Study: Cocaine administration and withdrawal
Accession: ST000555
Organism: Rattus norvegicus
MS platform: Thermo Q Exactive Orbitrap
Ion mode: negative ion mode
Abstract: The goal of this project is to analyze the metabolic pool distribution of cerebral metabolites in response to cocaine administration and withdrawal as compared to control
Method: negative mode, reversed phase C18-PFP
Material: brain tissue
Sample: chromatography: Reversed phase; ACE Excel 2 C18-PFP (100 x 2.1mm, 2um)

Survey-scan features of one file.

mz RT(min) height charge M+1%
925.2 1.03 3.4e4 1 30
230.1 1.03 2.6e4 1 22
262.1 1.03 1.1e4 - -
767.0 1.03 1.1e4 1 42
259.2 1.03 9.7e3 1 22
413.9 1.03 8.1e3 - -
196.1 1.03 6.4e3 - -
299.1 1.03 6.0e3 - -
791.4 1.03 2.9e4 1 21
631.1 1.03 1.1e4 1 32
256.2 1.03 8.1e3 1 27
212.1 1.03 7.8e3 - -
215.0 1.03 7.7e3 - -
362.1 1.03 6.6e3 - -
376.1 1.03 5.9e3 - -
302.9 1.04 2.7e4 1 18
121.0 1.04 2.4e4 - -
245.1 1.04 2.1e4 1 17
978.0 1.04 1.5e4 - -
271.1 1.04 1.1e4 - -
154.1 1.04 9.7e3 - -
300.0 1.04 9.4e3 1 29
394.1 1.04 8.6e3 - -
918.2 1.04 8.2e3 - -
337.0 1.04 7.1e3 - -
203.1 1.04 5.1e3 - -
976.0 1.05 2.8e4 1 51
253.1 1.05 2.5e4 - -
447.1 1.05 7.4e3 1 22
131.0 1.05 7.1e3 - -
347.1 1.05 5.1e3 - -
628.0 1.05 5.0e3 1 64
145.0 1.06 1.4e4 1 18
402.1 1.06 1.4e4 1 29
217.1 1.06 9.9e3 1 16
533.2 1.06 6.1e3 1 29
530.2 1.06 5.2e3 - -
242.1 1.06 9.7e3 - -
183.0 1.08 3.2e4 - -
165.0 1.08 1.8e4 - -
254.1 1.08 1.8e4 - -
362.1 1.09 1.0e4 - -
767.0 1.09 9.0e3 1 37
865.0 1.09 6.7e3 1 32
849.1 1.10 6.6e3 1 45
413.2 1.10 1.7e4 - -
299.1 1.11 3.0e4 1 14
168.1 1.13 1.0e4 - -
286.0 1.13 8.5e3 - -
322.2 1.13 7.2e3 - -
577.2 1.14 1.9e4 1 26
553.0 1.14 8.1e3 1 32
622.9 1.14 6.2e3 - -
276.1 1.14 2.1e4 - -
233.0 1.15 1.1e4 1 16
170.1 1.15 7.5e3 - -
361.1 1.17 9.3e3 - -
494.2 1.18 3.4e4 1 13
359.2 1.18 1.0e4 1 20
929.1 1.18 6.4e3 1 36
494.9 1.18 1.8e4 1 10
248.1 1.18 6.8e3 - -
216.1 1.19 1.2e4 1 20
358.1 1.20 1.2e4 - -
544.2 1.22 6.6e3 - -
235.0 1.23 8.8e3 - -
236.1 1.24 1.5e4 - -
191.1 1.24 6.7e3 - -
223.0 1.25 2.5e4 1 17
277.2 1.25 5.4e3 - -
245.2 1.26 6.4e3 - -
485.0 1.26 5.0e3 1 34
993.2 1.27 6.3e3 - -
461.3 1.28 1.2e4 1 19
230.1 1.29 8.3e3 1 27
335.0 1.30 6.0e3 - -
575.2 1.31 2.5e4 1 24
398.2 1.31 2.2e4 1 17
137.0 1.31 1.0e4 - -
280.1 1.31 7.0e3 - -
337.2 1.31 6.3e3 - -
215.1 1.31 6.1e3 - -
366.9 1.31 5.0e3 - -
273.1 1.32 1.5e4 - -
499.2 1.32 6.7e3 1 30
582.4 1.32 5.5e3 1 26
370.1 1.33 2.4e4 1 17
385.2 1.34 2.3e4 1 15
515.0 1.34 1.5e4 1 19
491.3 1.34 5.0e3 1 39
344.1 1.35 3.4e4 1 19
329.1 1.35 2.5e4 1 16
883.9 1.35 1.6e4 - -
802.9 1.35 1.4e4 - -
849.2 1.35 5.5e3 - -
930.9 1.35 5.1e3 1 21
360.1 1.35 5.0e3 1 40
857.9 1.35 1.0e4 - -
116.1 1.35 1.0e4 - -
581.3 1.35 1.0e4 - -
859.3 1.35 6.9e3 1 49
148.1 1.35 6.9e3 - -
842.1 1.35 6.7e3 1 36
958.4 1.35 6.5e3 - -
384.1 1.35 5.4e3 - -
401.2 1.36 2.9e4 1 35
188.1 1.36 1.7e4 1 20
362.1 1.36 1.1e4 - -
274.1 1.37 1.8e4 1 21
358.2 1.37 1.7e4 1 16
556.5 1.37 1.4e4 - -
661.9 1.37 1.1e4 1 32
983.1 1.37 6.7e3 - -
869.2 1.37 6.0e3 - -
272.2 1.37 5.8e3 - -
260.2 1.38 7.0e3 - -
194.1 1.38 3.4e4 1 15
523.0 1.38 2.6e4 1 34
440.2 1.38 8.3e3 - -
472.2 1.38 5.7e3 - -
445.1 1.38 5.4e3 - -
225.3 1.38 5.2e3 - -
155.1 1.39 2.3e4 1 15
341.2 1.39 1.5e4 - -
200.2 1.39 8.5e3 - -
269.1 1.39 5.3e3 - -
399.1 1.40 6.4e3 - -
201.1 1.40 6.2e3 - -
519.9 1.40 6.1e3 - -
482.1 1.40 5.6e3 - -
178.1 1.40 5.4e3 - -
264.1 1.40 5.4e3 - -
412.2 1.40 5.3e3 - -
306.1 1.40 7.5e3 - -
417.1 1.40 6.4e3 - -
460.7 1.40 5.9e3 - -
173.1 1.40 5.4e3 - -
179.0 1.41 2.7e4 1 22
329.1 1.41 2.6e4 1 15
423.1 1.41 1.4e4 1 25
520.3 1.41 5.3e3 - -
528.9 1.42 2.2e4 1 21
381.2 1.42 2.1e4 1 16
404.2 1.42 8.3e3 - -
722.9 1.42 7.8e3 - -
298.1 1.42 6.4e3 - -
146.1 1.42 8.0e3 - -
88.1 1.42 5.4e3 - -
477.2 1.44 1.2e4 - -
490.0 1.44 9.4e3 - -
125.1 1.44 6.4e3 - -
568.0 1.44 6.3e3 - -
252.0 1.44 5.4e3 - -
346.2 1.44 5.1e3 - -
231.1 1.44 5.0e3 - -
204.1 1.45 3.3e4 1 16
290.2 1.45 9.0e3 - -
160.1 1.45 5.6e3 - -
501.2 1.45 3.5e4 1 23
454.2 1.45 1.5e4 1 28
317.2 1.45 1.0e4 - -
769.0 1.45 8.8e3 1 57
400.1 1.45 7.2e3 - -
505.0 1.45 6.0e3 - -
201.1 1.45 5.3e3 - -
494.8 1.46 1.8e4 1 36
224.1 1.46 1.1e4 - -
272.1 1.46 1.0e4 1 16
482.1 1.46 8.5e3 1 31
400.2 1.46 8.4e3 - -
484.2 1.46 5.0e3 - -
472.0 1.46 5.0e3 - -
236.1 1.47 1.1e4 - -
453.2 1.47 9.2e3 - -
394.1 1.47 5.8e3 - -
506.2 1.47 5.3e3 1 53
243.2 1.48 3.2e4 1 26
440.2 1.48 1.1e4 1 26
350.1 1.48 3.4e4 1 20
221.2 1.48 2.8e4 1 9
324.1 1.48 2.5e4 1 13
540.9 1.48 1.5e4 1 24
445.3 1.48 1.3e4 1 23
167.1 1.48 1.2e4 - -
465.3 1.48 9.9e3 - -
629.0 1.48 8.4e3 - -
197.0 1.48 6.6e3 - -
757.2 1.48 5.4e3 1 73
289.1 1.49 1.0e4 - -
649.9 1.49 8.4e3 1 59
848.9 1.49 6.3e3 - -
216.1 1.50 3.0e4 1 13
206.1 1.50 2.6e4 1 10
621.9 1.50 2.3e4 1 36
419.2 1.50 1.2e4 - -
475.2 1.50 7.9e3 - -
301.1 1.50 7.0e3 - -
531.0 1.50 5.3e3 - -
438.1 1.50 5.1e3 - -
274.0 1.51 1.9e4 - -
